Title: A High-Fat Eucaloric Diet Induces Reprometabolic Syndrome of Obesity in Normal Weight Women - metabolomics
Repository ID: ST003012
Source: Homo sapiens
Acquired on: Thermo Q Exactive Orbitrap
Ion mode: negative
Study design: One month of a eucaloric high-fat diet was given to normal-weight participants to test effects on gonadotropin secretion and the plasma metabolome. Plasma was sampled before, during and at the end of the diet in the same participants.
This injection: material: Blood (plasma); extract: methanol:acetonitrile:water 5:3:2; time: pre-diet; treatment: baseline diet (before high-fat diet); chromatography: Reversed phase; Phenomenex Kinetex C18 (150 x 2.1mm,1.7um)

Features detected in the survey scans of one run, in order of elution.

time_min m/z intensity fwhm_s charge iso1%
1.27 141.091 1.2e4 35 - -
1.27 276.879 9.6e3 9 - -
1.28 131.035 1.6e4 4 - -
1.28 136.936 1.5e4 41 - -
1.29 110.974 2.4e4 34 - -
1.29 145.024 1.7e4 37 - -
1.29 188.971 9.1e3 7 - -
1.30 156.943 1.8e4 37 - -
1.30 116.933 1.6e4 41 - -
1.30 157.025 1.6e4 37 - -
1.30 109.014 1.1e4 7 - -
1.30 128.070 1.0e4 12 - -
1.30 290.894 9.6e3 10 - -
1.31 232.979 6.9e4 38 - -
1.31 116.932 3.5e4 42 - -
1.31 215.914 1.6e4 37 - -
1.31 172.965 1.2e4 8 - -
1.31 274.897 1.1e4 14 - -
1.31 112.026 1.0e4 28 - -
1.32 154.946 2.3e5 40 - -
1.32 173.957 2.0e5 40 1 15
1.32 242.873 2.8e4 43 - -
1.32 310.903 2.6e4 33 - -
1.32 155.946 2.3e4 40 - -
1.32 271.941 1.4e4 39 - -
1.32 135.044 1.2e4 32 - -
1.32 247.886 1.1e4 7 - -
1.32 165.030 1.1e4 10 - -
1.32 137.023 1.1e4 12 - -
1.32 128.009 1.1e4 9 - -
1.32 147.040 1.0e4 24 - -
1.32 153.913 9.1e3 5 - -
1.33 116.924 3.6e4 11 - -
1.33 169.908 2.9e4 40 - -
1.33 131.035 1.3e4 6 - -
1.33 89.034 1.2e4 5 - -
1.33 184.036 1.0e4 5 - -
1.33 187.874 9.9e3 6 - -
1.33 207.105 9.4e3 6 - -
1.34 272.884 6.6e4 34 - -
1.34 116.923 3.4e4 16 - -
1.34 196.885 1.5e4 41 - -
1.34 185.118 1.1e4 10 - -
1.34 141.988 9.9e3 7 - -
1.34 123.008 9.5e3 12 - -
1.34 165.018 9.3e3 6 - -
1.37 94.982 2.4e4 6 - -
1.37 87.027 1.6e4 35 - -
1.37 94.983 1.1e4 3 - -
1.37 221.068 9.8e3 2 - -
1.37 112.022 8.8e3 10 - -
1.38 116.961 2.5e4 5 - -
1.38 219.077 1.5e4 8 - -
1.38 350.861 1.1e4 5 - -
1.39 156.954 1.8e5 3 - -
1.39 100.984 1.7e5 5 - -
1.39 194.939 1.6e5 16 - -
1.39 254.961 6.7e4 15 - -
1.39 156.920 6.3e4 11 - -
1.39 178.962 6.2e4 5 - -
1.39 200.944 5.9e4 4 - -
1.39 166.957 4.9e4 3 - -
1.39 138.909 4.5e4 5 - -
1.39 234.932 3.7e4 3 - -
1.39 118.941 3.1e4 44 - -
1.39 174.920 2.8e4 3 - -
1.39 254.907 2.5e4 10 - -
1.39 136.969 2.0e4 9 - -
1.39 195.939 1.8e4 12 - -
1.39 236.912 1.7e4 3 - -
1.39 314.928 1.5e4 29 - -
1.39 196.936 1.2e4 7 - -
1.40 188.939 1.1e5 3 - -
1.40 198.965 6.6e4 4 - -
1.40 122.966 5.1e4 4 - -
1.40 178.902 4.3e4 4 - -
1.40 180.925 4.1e4 3 - -
1.40 222.927 3.8e4 3 - -
1.40 154.935 3.0e4 4 - -
1.40 276.943 1.9e4 4 - -
1.40 182.923 1.6e4 2 - -
1.40 76.957 1.4e4 7 - -
1.40 157.954 1.2e4 2 - -
1.41 162.959 2.4e5 3 - -
1.41 240.945 1.6e5 4 - -
1.41 228.932 1.3e5 3 - -
1.41 204.970 8.3e4 3 - -
1.41 294.904 4.2e4 3 - -
1.41 300.912 2.7e4 4 - -
1.41 334.897 2.3e4 2 - -
1.41 272.922 2.2e4 2 - -
1.41 244.875 2.0e4 2 - -
1.41 268.925 1.9e4 2 - -
1.41 322.895 1.5e4 2 - -
1.41 118.950 1.5e4 4 - -
1.41 184.949 3.1e5 3 - -
1.41 176.983 2.8e5 7 - -
1.41 230.955 1.5e5 4 - -
1.41 256.927 1.4e5 3 - -
1.41 150.961 6.8e4 3 - -
1.41 163.967 6.6e4 4 1 22
1.41 262.928 6.1e4 3 - -
1.41 168.972 5.6e4 3 - -
1.41 296.920 5.6e4 2 - -
1.41 206.898 5.5e4 4 - -
1.41 144.974 5.1e4 3 - -
1.41 208.921 4.5e4 3 - -
1.41 224.942 4.3e4 3 - -
1.41 182.988 3.8e4 4 - -
1.41 270.943 3.5e4 3 - -
1.41 308.933 3.2e4 3 - -
1.41 144.922 2.6e4 35 - -
1.41 164.956 2.2e4 4 - -
1.41 248.914 2.2e4 2 - -
1.41 186.929 1.9e4 4 - -
1.41 322.949 1.8e4 3 - -
1.41 108.044 1.7e4 10 - -
1.41 177.982 1.7e4 5 - -
1.41 241.945 1.6e4 3 - -
1.41 220.913 1.6e4 3 - -
1.41 310.936 1.5e4 2 - -
1.41 233.924 1.4e4 36 - -
1.41 390.883 1.2e4 2 - -
1.41 178.980 1.2e4 3 - -
1.41 368.901 1.2e4 2 - -
1.41 185.949 1.2e4 3 - -
1.42 258.943 2.5e5 3 - -
1.42 102.955 1.3e5 4 - -
1.42 324.915 1.1e5 3 - -
1.42 232.925 8.1e4 36 - -
1.42 272.959 6.0e4 3 - -
1.42 252.938 5.5e4 3 - -
1.42 184.915 5.0e4 5 - -
1.42 104.953 4.6e4 4 - -
1.42 330.915 3.2e4 3 - -
1.42 274.886 3.2e4 4 - -
1.42 338.930 2.9e4 3 - -
1.42 364.907 2.3e4 2 - -
1.42 230.948 2.2e4 3 - -
1.42 276.909 2.2e4 3 - -
1.42 124.982 2.1e4 3 - -
1.42 320.925 2.0e4 3 - -
1.42 142.948 2.0e4 3 - -
1.42 266.953 1.8e4 4 - -
1.42 301.949 1.7e4 2 - -
1.43 128.979 1.1e5 5 - -
1.43 392.902 5.7e4 3 - -
1.43 93.990 1.8e4 6 - -
1.43 460.890 4.6e4 2 - -
1.44 422.913 2.4e5 3 1 8
1.44 356.941 2.3e5 2 - -
1.44 300.953 2.2e5 4 - -
1.44 232.965 2.2e5 5 - -
1.44 326.930 1.9e5 3 - -
1.44 436.928 1.9e5 3 - -
1.44 490.900 1.7e5 2 - -
1.44 394.918 1.4e5 3 - -
1.44 424.929 1.2e5 2 - -
1.44 462.906 1.1e5 2 - -
1.44 558.888 9.7e4 3 - -
1.44 530.893 7.5e4 2 - -
1.44 476.921 7.5e4 2 - -
1.44 244.971 7.2e4 4 - -
1.44 340.946 6.7e4 3 - -
1.44 408.934 6.6e4 3 - -
1.44 544.909 5.3e4 3 - -
1.44 528.877 5.2e4 2 - -
1.44 596.865 5.0e4 2 - -
1.44 157.011 3.6e4 17 - -
1.44 610.880 3.4e4 3 - -
1.44 312.959 3.3e4 6 - -
1.44 238.932 2.8e4 3 - -
1.44 278.924 2.8e4 3 - -
1.44 406.918 2.7e4 2 - -
1.44 398.903 2.7e4 4 - -
1.44 466.890 2.7e4 4 - -
1.44 542.893 2.6e4 2 - -
1.44 158.006 2.5e4 6 - -
1.44 474.905 2.4e4 3 - -
1.44 568.870 2.3e4 2 - -
1.44 492.917 2.3e4 2 - -
1.44 199.069 2.2e4 9 - -
1.44 342.873 1.9e4 2 - -
1.44 170.944 1.9e4 2 - -
1.44 636.857 1.8e4 2 - -
1.44 480.906 1.8e4 3 - -
1.44 534.878 1.7e4 2 - -
1.44 263.972 1.7e4 2 - -
1.44 306.919 1.5e4 2 - -
1.44 330.943 1.4e4 3 - -
1.44 303.964 1.2e4 2 - -
1.45 166.993 3.4e5 10 - -
1.45 234.981 2.9e5 5 - -
1.45 368.941 2.6e5 4 - -
1.45 370.957 2.3e5 3 - -
1.45 384.936 1.8e5 4 - -
1.45 384.972 1.6e5 5 - -
1.45 504.916 1.6e5 4 - -
1.45 218.963 1.2e5 39 - -
1.45 572.903 1.1e5 3 - -
